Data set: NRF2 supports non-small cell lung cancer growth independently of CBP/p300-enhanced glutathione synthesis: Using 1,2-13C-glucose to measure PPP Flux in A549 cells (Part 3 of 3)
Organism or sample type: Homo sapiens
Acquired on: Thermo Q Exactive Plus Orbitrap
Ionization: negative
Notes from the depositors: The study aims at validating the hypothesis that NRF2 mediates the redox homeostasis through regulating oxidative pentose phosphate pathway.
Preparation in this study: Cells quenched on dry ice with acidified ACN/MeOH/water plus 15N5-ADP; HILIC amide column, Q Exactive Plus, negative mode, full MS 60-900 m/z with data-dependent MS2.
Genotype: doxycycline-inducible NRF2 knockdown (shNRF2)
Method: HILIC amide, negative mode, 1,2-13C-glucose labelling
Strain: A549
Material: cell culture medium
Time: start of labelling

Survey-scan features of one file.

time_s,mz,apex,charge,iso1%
59,193.090,2.9e5,-,-
59,317.212,2.6e5,-,-
59,392.846,2.5e5,-,-
59,323.220,2.0e5,-,-
59,157.050,1.9e5,-,-
59,82.029,1.9e5,-,-
59,493.183,1.8e5,-,-
59,390.204,1.6e5,-,-
59,86.023,1.6e5,-,-
59,413.222,1.4e5,-,-
59,203.110,1.3e5,-,-
59,178.842,1.3e5,-,-
59,235.134,1.2e5,-,-
59,75.007,1.1e5,-,-
59,221.103,1.1e5,-,-
59,134.896,1.1e5,-,-
59,137.966,1.0e5,-,-
59,207.012,5.6e5,1,18
59,158.060,5.0e5,-,-
59,99.924,3.4e5,-,-
59,143.070,2.5e5,-,-
59,116.024,1.5e5,-,-
59,433.317,1.4e5,-,-
59,337.025,1.4e5,-,-
59,120.015,1.4e5,-,-
59,145.050,1.3e5,-,-
59,243.053,8.6e4,-,-
59,126.055,8.4e4,-,-
59,248.846,5.5e5,-,-
59,300.044,1.4e5,-,-
59,99.006,1.0e5,-,-
59,120.019,8.8e4,-,-
59,180.037,8.6e4,-,-
60,101.023,8.5e5,-,-
60,225.186,1.1e5,-,-
60,387.229,1.1e5,-,-
60,159.914,1.1e5,-,-
60,294.982,9.9e4,-,-
60,119.975,9.7e4,-,-
60,166.050,9.4e4,-,-
60,118.926,6.8e5,-,-
60,213.185,2.7e5,-,-
60,454.052,2.4e5,1,34
60,305.082,1.8e5,-,-
60,128.996,1.3e5,-,-
60,309.171,1.2e5,-,-
60,255.367,1.2e5,-,-
60,323.190,1.0e5,-,-
60,198.113,8.4e4,-,-
60,427.033,8.1e4,-,-
60,297.243,1.2e6,1,21
60,171.873,1.3e5,-,-
60,280.115,1.2e5,-,-
60,231.123,1.1e5,-,-
60,400.020,9.4e4,-,-
60,378.053,9.0e4,-,-
60,295.228,8.9e4,-,-
61,277.181,5.5e5,1,18
61,333.220,2.7e5,1,17
61,199.006,2.3e5,-,-
61,196.902,1.7e5,-,-
61,448.174,1.6e5,-,-
61,593.130,1.4e5,-,-
61,162.055,1.4e5,-,-
61,209.934,1.0e5,-,-
61,82.040,1.0e5,-,-
61,445.200,9.8e4,-,-
61,304.079,8.7e4,-,-
61,183.102,8.4e4,-,-
61,116.968,1.4e5,-,-
61,169.086,1.3e5,-,-
61,350.860,9.8e4,-,-
61,199.170,7.1e5,1,13
61,138.019,5.9e5,-,-
61,137.023,1.7e5,-,-
61,239.092,1.3e5,-,-
61,249.149,1.2e5,-,-
61,505.136,1.2e5,-,-
61,113.060,8.3e4,-,-
61,299.259,1.4e6,1,20
61,166.040,1.1e6,1,8
61,249.100,5.3e5,-,-
61,149.009,5.2e5,-,-
61,211.046,4.7e5,-,-
61,326.140,1.2e5,-,-
61,146.024,9.4e4,-,-
62,269.212,7.0e5,1,18
62,226.060,4.6e5,-,-
62,175.001,9.5e4,-,-
62,316.188,9.4e4,-,-
62,116.930,3.2e5,-,-
62,242.038,2.5e5,-,-
62,353.014,1.5e5,-,-
62,287.045,1.1e5,-,-
62,341.161,1.1e5,-,-
62,114.018,9.4e4,-,-
62,255.087,9.0e4,-,-
62,346.872,7.9e4,-,-
62,248.984,7.7e5,-,-
62,151.039,5.6e5,1,12
